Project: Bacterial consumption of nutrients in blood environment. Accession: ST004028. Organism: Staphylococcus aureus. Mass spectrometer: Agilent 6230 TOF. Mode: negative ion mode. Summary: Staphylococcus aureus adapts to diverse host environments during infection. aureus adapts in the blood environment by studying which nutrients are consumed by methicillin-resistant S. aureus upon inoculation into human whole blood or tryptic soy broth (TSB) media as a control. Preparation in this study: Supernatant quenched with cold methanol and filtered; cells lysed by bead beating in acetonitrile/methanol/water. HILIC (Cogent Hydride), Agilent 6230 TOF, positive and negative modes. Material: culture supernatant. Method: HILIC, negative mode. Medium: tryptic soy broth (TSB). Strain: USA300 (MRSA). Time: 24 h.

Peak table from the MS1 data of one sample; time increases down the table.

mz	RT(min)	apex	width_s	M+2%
889.463	11.78	1.9e4	6	-
570.177	11.78	8.9e3	10	-
503.200	11.78	8.4e3	13	-
486.221	11.78	7.4e3	4	-
648.334	11.78	7.4e3	18	-
801.365	11.78	6.4e3	17	-
303.164	11.78	5.8e3	11	-
638.162	11.78	5.4e3	6	-
409.200	11.80	8.1e3	23	-
542.213	11.80	8.1e3	8	-
413.178	11.80	7.4e3	9	-
531.260	11.82	2.7e4	11	21
342.141	11.82	8.5e3	20	-
393.182	11.82	5.5e3	7	-
250.964	11.82	5.3e3	14	-
539.262	11.82	5.3e3	6	-
495.227	11.82	5.2e3	7	-
616.301	11.82	5.1e3	4	-
202.118	11.83	3.4e4	11	-
424.197	11.83	2.1e4	16	37
339.142	11.83	2.0e4	12	-
383.167	11.83	1.9e4	12	-
365.109	11.83	1.5e4	20	-
323.147	11.83	1.2e4	13	-
378.187	11.83	1.0e4	16	-
606.282	11.83	9.9e3	32	-
464.204	11.83	9.8e3	12	-
399.169	11.83	8.7e3	12	-
771.279	11.83	8.6e3	9	-
385.164	11.83	7.4e3	7	-
355.154	11.83	6.9e3	11	-
428.227	11.83	6.8e3	13	-
360.059	11.83	6.8e3	7	-
489.259	11.83	6.2e3	9	-
280.962	11.83	5.9e3	13	-
370.146	11.85	2.3e4	17	-
292.072	11.85	2.3e4	7	38
316.112	11.85	2.0e4	9	-
749.296	11.85	1.6e4	9	-
240.092	11.85	1.6e4	11	-
370.088	11.85	1.4e4	8	-
277.070	11.85	1.3e4	20	-
440.211	11.85	1.0e4	22	-
355.086	11.85	9.8e3	13	-
1064.486	11.85	8.3e3	14	-
341.140	11.85	6.1e3	12	-
727.315	11.85	6.1e3	9	-
251.105	11.85	6.0e3	14	-
435.140	11.85	5.7e3	8	-
494.201	11.85	5.7e3	5	-
338.095	11.85	5.5e3	8	-
1042.503	11.87	1.3e4	10	-
629.260	11.87	1.1e4	10	-
90.148	11.87	7.9e3	8	-
716.322	11.87	7.8e3	8	-
753.364	11.87	7.0e3	7	-
850.342	11.87	6.7e3	8	-
279.070	11.87	6.0e3	12	-
410.187	11.87	5.7e3	6	-
369.152	11.88	1.4e4	10	-
407.174	11.88	6.8e3	8	-
405.126	11.88	6.6e3	6	-
553.244	11.88	5.1e3	8	-
144.922	11.90	4.2e4	41	-
616.295	11.90	6.0e3	5	-
134.890	11.92	3.0e4	13	41
132.922	11.92	2.1e4	16	-
211.082	11.92	1.2e4	17	-
484.184	11.92	7.2e3	4	-
402.198	11.93	3.7e4	18	9
237.984	11.93	2.5e4	39	-
318.098	11.93	1.6e4	8	39
164.946	11.93	1.4e4	12	-
388.184	11.93	8.2e3	14	-
913.457	11.93	7.1e3	10	-
247.059	11.93	5.4e3	14	-
304.087	11.93	5.2e3	4	-
357.041	11.93	5.2e3	12	-
778.482	11.95	1.2e4	12	-
248.850	11.95	6.3e3	7	-
250.847	11.95	6.2e3	7	-
180.861	11.97	1.5e4	12	-
246.852	11.97	7.0e3	9	-
278.127	11.97	6.7e3	9	-
677.274	11.97	6.0e3	5	-
178.861	11.98	1.4e4	10	-
182.859	11.98	9.9e3	11	-
242.149	11.98	6.6e3	9	-
182.028	11.98	5.2e3	10	-
760.399	12.02	2.5e4	13	15
126.880	12.02	7.3e3	16	-
148.950	12.02	6.7e3	14	-
136.866	12.03	1.6e4	9	-
165.835	12.03	5.2e3	35	-
164.934	12.05	1.7e4	11	-
187.860	12.05	6.9e3	33	-
232.918	12.05	5.9e3	7	-
190.928	12.05	5.4e3	18	-
174.955	12.07	3.5e4	14	-
519.269	12.07	1.3e4	17	-
541.252	12.07	1.1e4	15	-
240.855	12.07	1.0e4	35	-
551.279	12.07	9.5e3	15	-
166.924	12.07	6.4e3	20	-
597.280	12.07	5.9e3	10	-
521.264	12.07	5.7e3	18	-
868.416	12.07	5.5e3	16	-
173.926	12.07	5.5e3	26	-
189.858	12.07	5.1e3	20	-
242.942	12.08	1.1e4	14	-
498.215	12.08	8.5e3	18	-
452.211	12.08	6.2e3	15	-
128.877	12.08	5.1e3	18	-
384.224	12.10	3.7e4	14	-
238.857	12.10	1.6e4	34	-
442.184	12.10	7.9e3	16	-
520.200	12.10	6.8e3	9	-
378.917	12.10	6.0e3	79	-
792.856	12.10	5.2e3	339	-
420.201	12.12	2.0e4	17	41
647.335	12.12	8.3e3	14	-
591.309	12.12	8.0e3	16	-
860.387	12.12	5.5e3	14	-
523.324	12.13	4.2e4	13	7
800.429	12.13	1.9e4	14	-
995.494	12.13	1.7e4	12	23
581.277	12.13	9.4e3	18	-
858.387	12.13	9.1e3	16	-
637.315	12.13	6.5e3	17	-
302.134	12.13	5.5e3	7	-
178.857	12.13	5.2e3	7	-
559.300	12.15	1.7e4	15	43
748.312	12.15	1.0e4	7	-
836.414	12.15	8.5e3	17	49
520.267	12.15	5.5e3	15	-
232.922	12.15	5.2e3	11	-
349.163	12.17	7.3e3	17	-
849.358	12.17	6.7e3	10	-
502.226	12.18	7.5e3	9	-
1021.637	12.20	7.0e3	8	-
111.880	12.20	6.0e3	12	-
251.113	12.22	1.3e4	17	-
295.109	12.22	9.1e3	17	-
537.264	12.22	8.6e3	16	-
365.108	12.22	6.6e3	15	-
360.187	12.23	1.7e4	9	-
583.272	12.23	7.0e3	19	-
421.198	12.23	6.1e3	10	-
505.252	12.23	5.6e3	15	-
707.372	12.25	6.1e3	13	-
287.091	12.25	5.2e3	15	-
740.333	12.27	2.3e4	9	-
396.165	12.27	1.7e4	10	40
527.236	12.27	1.3e4	17	42
693.332	12.27	1.0e4	10	-
567.246	12.27	5.1e3	15	-
798.293	12.28	8.1e3	9	45
267.121	12.28	6.7e3	14	-
645.341	12.28	5.4e3	14	-
410.182	12.28	5.1e3	15	-
164.939	12.30	1.5e4	6	-
829.386	12.30	7.5e3	8	-
546.279	12.31	1.1e4	14	-
195.810	12.31	7.3e3	21	-
182.031	12.31	6.4e3	39	-
137.003	12.31	5.5e3	9	-
153.867	12.33	7.2e3	28	-
631.329	12.33	7.2e3	13	-
134.890	12.35	2.9e4	19	41
745.325	12.35	1.2e4	8	-
483.199	12.35	8.0e3	9	-
543.285	12.35	7.8e3	6	-
762.348	12.35	6.4e3	8	-
447.219	12.35	5.4e3	17	-
735.295	12.36	2.9e4	7	36
208.932	12.36	1.6e4	8	-
775.304	12.36	8.6e3	9	-
797.282	12.36	7.7e3	7	-
915.436	12.36	7.0e3	8	-
793.255	12.36	6.4e3	8	83
524.222	12.36	6.2e3	10	-
813.311	12.36	5.9e3	8	-
803.282	12.36	5.5e3	8	-
937.417	12.36	5.5e3	10	-
311.083	12.38	7.8e3	13	-
387.103	12.40	1.6e4	13	-
197.807	12.40	9.6e3	21	-
255.821	12.41	2.9e4	21	88
309.086	12.41	1.9e4	13	-
163.896	12.41	1.3e4	39	-
1138.564	12.41	5.9e3	6	68
192.938	12.41	5.5e3	63	-
134.865	12.43	4.0e4	53	-
158.845	12.43	3.3e4	33	-
1080.605	12.43	1.8e4	6	22
166.832	12.43	1.7e4	33	-
259.815	12.43	1.2e4	18	-
205.839	12.43	9.2e3	29	-
207.836	12.43	9.2e3	23	-
155.865	12.43	5.9e3	30	-
